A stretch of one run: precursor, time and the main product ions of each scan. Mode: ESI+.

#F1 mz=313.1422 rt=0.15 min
m/z (Th) | intensity
91.054 | 93
98.981 | 3
118.082 | 6
119.088 | 9
138.073 | 2
149.023 | 100
205.088 | 32
210.866 | 3
232.852 | 5
259.923 | 4
295.193 | 6
295.216 | 6
296.188 | 24
296.200 | 3
313.144 | 39

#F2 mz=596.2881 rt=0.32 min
m/z (Th) | intensity
111.038 | 3
155.061 | 32
173.070 | 47
199.082 | 4
208.093 | 3
217.093 | 53
219.050 | 1
235.104 | 8
261.122 | 8
309.110 | 6
323.145 | 3
327.123 | 6
345.132 | 25
371.145 | 1
389.159 | 49
415.179 | 1
433.177 | 100
433.254 | 2
451.187 | 17
451.209 | 5
499.227 | 8
543.237 | 3
561.222 | 93
561.264 | 1
579.232 | 55

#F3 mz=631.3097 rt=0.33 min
m/z (Th) | intensity
111.045 | 4
155.069 | 28
173.080 | 30
199.096 | 4
208.103 | 6
217.107 | 49
234.135 | 3
261.132 | 7
316.153 | 8
327.141 | 5
345.157 | 10
371.168 | 3
376.117 | 3
389.183 | 16
393.205 | 3
415.190 | 2
419.709 | 3
424.200 | 5
433.204 | 38
434.212 | 3
450.728 | 3
463.737 | 3
477.227 | 11
527.753 | 8
532.253 | 4
549.764 | 10
558.776 | 8
561.245 | 7
587.276 | 9
591.807 | 3
597.309 | 2
604.783 | 4
605.280 | 12
613.804 | 8
622.800 | 15
631.313 | 100

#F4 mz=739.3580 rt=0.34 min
m/z (Th) | intensity
155.072 | 19
173.079 | 18
217.106 | 49
218.105 | 6
316.145 | 9
327.140 | 11
336.054 | 16
338.047 | 7
339.043 | 14
389.157 | 7
389.181 | 22
391.057 | 9
415.079 | 5
433.202 | 37
442.069 | 5
444.059 | 11
445.051 | 13
447.070 | 5
477.225 | 21
498.054 | 6
499.046 | 5
499.529 | 6
500.044 | 9
552.056 | 7
553.062 | 7
553.558 | 6
605.071 | 8
605.284 | 26
606.056 | 12
649.305 | 37
650.340 | 6
693.333 | 9
721.828 | 20
730.841 | 9
736.563 | 7
739.358 | 100

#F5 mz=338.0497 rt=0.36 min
m/z (Th) | intensity
71.039 | 26
88.064 | 16
90.058 | 1
90.066 | 3
98.984 | 12
105.092 | 10
177.044 | 100
179.039 | 86
210.945 | 5
230.046 | 9
232.037 | 12
285.047 | 15
320.911 | 21

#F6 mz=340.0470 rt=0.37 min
m/z (Th) | intensity
71.035 | 10
80.959 | 6
88.066 | 12
98.985 | 12
111.041 | 4
112.895 | 24
114.892 | 9
149.024 | 8
155.072 | 21
173.076 | 28
173.084 | 16
177.039 | 18
177.049 | 34
179.042 | 100
181.037 | 45
212.942 | 9
217.106 | 64
261.130 | 10
285.060 | 14
286.777 | 44
305.159 | 7
322.913 | 66
323.151 | 11
323.168 | 35

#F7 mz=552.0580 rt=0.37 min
m/z (Th) | intensity
112.891 | 85
114.888 | 72
252.848 | 13
270.828 | 56
276.906 | 42
318.711 | 15
390.710 | 100

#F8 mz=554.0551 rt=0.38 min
m/z (Th) | intensity
112.897 | 100
114.892 | 61
139.909 | 6
244.788 | 31
246.785 | 47
248.780 | 24
262.761 | 24
286.773 | 34
288.765 | 34
292.875 | 9
294.872 | 43
302.728 | 26
318.709 | 44
320.709 | 53
320.721 | 18
390.103 | 20
397.838 | 20

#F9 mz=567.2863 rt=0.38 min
m/z (Th) | intensity
112.896 | 18
114.894 | 62
116.895 | 27
136.941 | 49
173.080 | 22
222.990 | 50
236.914 | 51
268.827 | 41
268.842 | 14
272.825 | 55
284.997 | 14
292.874 | 50
294.867 | 100
296.887 | 57
322.725 | 45
445.177 | 70
468.761 | 72
468.960 | 36
512.561 | 38

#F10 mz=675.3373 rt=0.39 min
m/z (Th) | intensity
112.895 | 39
114.893 | 20
136.938 | 26
217.108 | 15
218.943 | 41
248.790 | 38
260.752 | 17
261.139 | 17
268.835 | 17
270.836 | 17
286.806 | 23
292.876 | 18
294.870 | 36
307.012 | 89
308.846 | 18
320.716 | 31
510.769 | 8
576.812 | 17
577.216 | 100

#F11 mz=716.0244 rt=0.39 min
m/z (Th) | intensity
112.895 | 89
114.888 | 5
114.895 | 24
136.939 | 65
191.993 | 19
210.870 | 30
218.942 | 20
268.833 | 100
270.835 | 23
276.901 | 30
286.795 | 23
292.868 | 47
294.863 | 24
294.876 | 8
294.888 | 24
307.010 | 36
308.848 | 64
310.831 | 24
312.853 | 8
316.919 | 65
318.923 | 98
332.891 | 83
390.852 | 27
450.792 | 39
474.871 | 40
482.926 | 20
556.849 | 11
617.841 | 34

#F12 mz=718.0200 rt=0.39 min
m/z (Th) | intensity
112.899 | 100
114.894 | 35
133.088 | 6
136.935 | 68
138.940 | 30
218.934 | 15
234.917 | 15
262.750 | 8
268.827 | 25
278.900 | 17
284.807 | 17
286.796 | 26
292.879 | 74
294.870 | 52
307.012 | 89
308.018 | 34
308.850 | 27
310.846 | 27
316.919 | 54
332.888 | 70
332.900 | 37
336.682 | 19
430.865 | 42
472.868 | 22
528.845 | 35
570.833 | 36
619.883 | 25
668.877 | 53
718.020 | 55

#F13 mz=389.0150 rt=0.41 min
m/z (Th) | intensity
114.892 | 1
291.039 | 11
307.013 | 100
389.014 | 14

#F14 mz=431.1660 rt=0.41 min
m/z (Th) | intensity
136.940 | 93
234.917 | 100
332.895 | 79
431.167 | 68

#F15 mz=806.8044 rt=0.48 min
m/z (Th) | intensity
136.939 | 18
139.056 | 12
176.870 | 21
234.913 | 100
316.917 | 9
332.895 | 76
610.849 | 51
626.803 | 13

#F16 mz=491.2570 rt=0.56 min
m/z (Th) | intensity
59.062 | 9
104.103 | 1
104.112 | 1
212.844 | 1
218.944 | 2
234.917 | 1
294.936 | 4
392.890 | 2
392.908 | 7
393.149 | 1
393.162 | 3
403.162 | 1
407.846 | 4
409.162 | 81
409.194 | 3
425.142 | 2
430.963 | 1
431.012 | 1
431.116 | 2
431.143 | 2
433.135 | 2
433.150 | 1
447.022 | 3
450.087 | 6
474.201 | 1
474.222 | 4
474.304 | 2
491.261 | 100

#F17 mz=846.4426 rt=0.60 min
m/z (Th) | intensity
119.086 | 12
135.080 | 4
281.138 | 8
295.117 | 2
397.201 | 2
413.887 | 1
415.210 | 100
432.237 | 40
846.441 | 15

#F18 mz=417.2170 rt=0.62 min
m/z (Th) | intensity
91.054 | 2
107.085 | 1
108.089 | 1
117.076 | 1
118.072 | 1
119.086 | 77
120.089 | 50
121.092 | 13
129.057 | 1
130.059 | 1
133.064 | 2
134.069 | 2
135.080 | 5
136.084 | 3
137.086 | 1
281.135 | 1
282.145 | 4
283.143 | 1
296.122 | 1
297.131 | 2
399.196 | 2
417.218 | 100

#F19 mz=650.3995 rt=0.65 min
m/z (Th) | intensity
119.084 | 12
135.079 | 4
203.140 | 4
219.174 | 64
235.066 | 1
267.124 | 1
281.132 | 10
387.175 | 7
415.211 | 80
416.211 | 4
417.216 | 4
432.234 | 31
453.180 | 4
454.167 | 11
455.168 | 14
456.168 | 26
590.127 | 2
650.406 | 100

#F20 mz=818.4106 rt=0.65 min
m/z (Th) | intensity
105.070 | 1
119.085 | 11
135.080 | 3
267.122 | 1
281.138 | 5
295.116 | 1
387.179 | 21
397.201 | 1
404.206 | 10
415.211 | 100
432.238 | 46
818.413 | 14

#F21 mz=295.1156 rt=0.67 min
m/z (Th) | intensity
69.074 | 4
73.030 | 1
93.073 | 3
97.029 | 9
105.070 | 11
116.967 | 3
133.064 | 100
135.082 | 7
195.033 | 10
237.086 | 9
249.218 | 7
277.214 | 12

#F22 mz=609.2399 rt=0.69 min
m/z (Th) | intensity
116.967 | 9
134.978 | 2
195.036 | 100
609.238 | 40

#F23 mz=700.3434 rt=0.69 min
m/z (Th) | intensity
119.086 | 3
135.042 | 1
201.055 | 9
286.143 | 100
286.235 | 1
415.210 | 11
417.216 | 1
432.237 | 4
453.160 | 12
454.168 | 19
454.233 | 1
700.348 | 8

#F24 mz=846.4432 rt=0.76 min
m/z (Th) | intensity
119.086 | 10
135.081 | 3
281.139 | 7
295.118 | 2
397.201 | 2
415.211 | 100
432.238 | 30
846.443 | 10

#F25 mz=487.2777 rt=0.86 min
m/z (Th) | intensity
59.063 | 24
73.078 | 4
119.088 | 3
195.038 | 1
405.372 | 1
416.358 | 1
431.128 | 2
487.277 | 100

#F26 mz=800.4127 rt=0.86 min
m/z (Th) | intensity
119.086 | 8
135.081 | 2
281.138 | 5
313.120 | 13
369.182 | 51
386.209 | 24
413.877 | 1
415.210 | 100
432.235 | 19
783.408 | 1
800.408 | 14

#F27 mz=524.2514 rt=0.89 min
m/z (Th) | intensity
165.029 | 1
175.014 | 2
275.056 | 1
313.119 | 1
321.041 | 1
331.131 | 11
339.032 | 2
377.088 | 4
387.197 | 7
395.102 | 19
433.153 | 7
450.154 | 3
451.163 | 100
507.225 | 9
507.376 | 2

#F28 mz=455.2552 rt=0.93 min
m/z (Th) | intensity
59.063 | 32
420.331 | 2
437.887 | 5
438.238 | 2
455.254 | 100

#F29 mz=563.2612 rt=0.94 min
m/z (Th) | intensity
59.062 | 13
116.969 | 3
134.980 | 1
195.035 | 29
459.173 | 5
503.284 | 3
503.312 | 2
527.092 | 3
563.267 | 100

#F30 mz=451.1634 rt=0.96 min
m/z (Th) | intensity
59.062 | 3
98.985 | 10
119.084 | 15
120.088 | 14
135.081 | 7
147.022 | 3
165.032 | 5
175.015 | 9
208.953 | 7
210.950 | 9
227.044 | 2
275.066 | 5
313.118 | 2
320.915 | 4
321.030 | 3
321.920 | 11
323.926 | 6
331.126 | 28
339.023 | 6
350.104 | 8
369.173 | 3
377.076 | 4
377.093 | 10
387.193 | 12
391.174 | 3
395.093 | 21
395.111 | 14
406.169 | 2
406.186 | 2
433.157 | 19
433.227 | 3
433.885 | 54
434.187 | 65
434.216 | 9
434.304 | 5
451.158 | 100

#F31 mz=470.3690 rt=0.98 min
m/z (Th) | intensity
57.071 | 1
74.096 | 2
87.046 | 2
89.060 | 5
101.097 | 1
133.087 | 7
147.115 | 2
171.180 | 1
177.111 | 4
191.131 | 1
215.205 | 2
221.138 | 2
259.226 | 3
279.233 | 1
309.197 | 2
327.202 | 14
335.214 | 1
365.300 | 1
375.324 | 1
389.342 | 8
399.331 | 3
407.312 | 4
407.323 | 1
407.352 | 1
410.222 | 1
416.360 | 4
417.337 | 13
429.138 | 2
435.236 | 1
435.338 | 10
435.353 | 3
452.970 | 2
453.308 | 9
453.340 | 43
461.840 | 6
470.364 | 100

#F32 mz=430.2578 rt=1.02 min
m/z (Th) | intensity
105.070 | 3
107.090 | 2
115.073 | 1
119.089 | 5
133.065 | 100
133.106 | 2
134.105 | 2
134.943 | 1
135.076 | 3
151.076 | 1
189.167 | 1
199.108 | 2
199.117 | 1
230.248 | 3
233.114 | 3
251.127 | 77
261.115 | 3
263.136 | 1
279.121 | 13
370.233 | 5
385.199 | 12
385.334 | 2
395.175 | 2
395.194 | 3
395.316 | 7
413.193 | 19
413.224 | 1
413.258 | 2
413.305 | 2

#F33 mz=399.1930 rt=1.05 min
m/z (Th) | intensity
57.070 | 1
59.063 | 1
83.049 | 6
91.053 | 1
100.110 | 2
101.094 | 2
107.087 | 2
109.100 | 1
119.085 | 42
129.069 | 3
133.064 | 2
135.079 | 2
145.096 | 1
147.066 | 1
159.117 | 2
175.012 | 4
199.079 | 6
227.038 | 3
227.050 | 7
235.150 | 8
240.165 | 2
256.963 | 4
257.063 | 3
265.132 | 2
272.262 | 2
283.110 | 7
287.069 | 16
299.164 | 15
321.223 | 2
338.963 | 10
338.974 | 9
339.204 | 1
339.226 | 8
343.132 | 100
356.982 | 2
399.196 | 79

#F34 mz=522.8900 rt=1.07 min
m/z (Th) | intensity
75.004 | 5
90.998 | 2
93.006 | 6
93.013 | 2
98.979 | 4
98.986 | 6
105.070 | 7
119.050 | 2
129.055 | 1
166.999 | 6
202.971 | 2
204.977 | 8
208.954 | 14
210.944 | 2
210.955 | 1
272.255 | 3
318.916 | 20
318.936 | 2
320.907 | 5
320.917 | 18
337.020 | 3
393.088 | 19
394.079 | 3
449.152 | 29
450.141 | 2
450.160 | 12
505.200 | 4
505.224 | 26
506.230 | 20
522.891 | 100

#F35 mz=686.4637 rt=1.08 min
m/z (Th) | intensity
230.248 | 15
272.257 | 100
429.087 | 3
430.095 | 1
669.347 | 2
686.461 | 40

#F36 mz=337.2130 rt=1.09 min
m/z (Th) | intensity
59.061 | 4
59.068 | 31
105.069 | 18
133.065 | 100
180.974 | 23
187.111 | 24
216.949 | 77
234.956 | 35
255.062 | 18
277.033 | 77
279.087 | 58
279.101 | 48

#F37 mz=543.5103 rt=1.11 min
m/z (Th) | intensity
86.098 | 4
100.078 | 5
104.107 | 20
105.111 | 4
125.000 | 4
184.073 | 100
185.077 | 19
272.258 | 83
423.139 | 5
437.189 | 5
470.114 | 5
483.174 | 4
483.266 | 4
525.319 | 44
526.188 | 9
526.886 | 12
534.895 | 4
541.581 | 11
543.510 | 36

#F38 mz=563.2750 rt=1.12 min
m/z (Th) | intensity
59.062 | 9
59.078 | 1
116.970 | 2
195.037 | 25
449.650 | 2
503.220 | 2
503.293 | 4
563.275 | 100

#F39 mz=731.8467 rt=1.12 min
m/z (Th) | intensity
136.998 | 1
172.975 | 14
174.973 | 4
274.275 | 13
275.270 | 7
275.285 | 5
282.945 | 8
284.939 | 8
286.936 | 3
320.918 | 1
392.915 | 5
394.909 | 11
396.910 | 7
416.224 | 2
602.865 | 1
714.822 | 100
714.874 | 4
731.845 | 13

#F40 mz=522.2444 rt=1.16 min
m/z (Th) | intensity
105.071 | 15
119.052 | 10
184.075 | 29
243.288 | 14
244.264 | 7
265.099 | 4
299.044 | 4
337.023 | 61
385.165 | 36
393.064 | 22
393.091 | 32
449.146 | 100
449.181 | 15
505.207 | 29
505.229 | 60
505.253 | 10
505.302 | 24

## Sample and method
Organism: Homo sapiens
Method: positive mode
Material: serum
Treatment: aromatase inhibitor therapy
Clinical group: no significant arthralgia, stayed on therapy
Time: 3 months
Study: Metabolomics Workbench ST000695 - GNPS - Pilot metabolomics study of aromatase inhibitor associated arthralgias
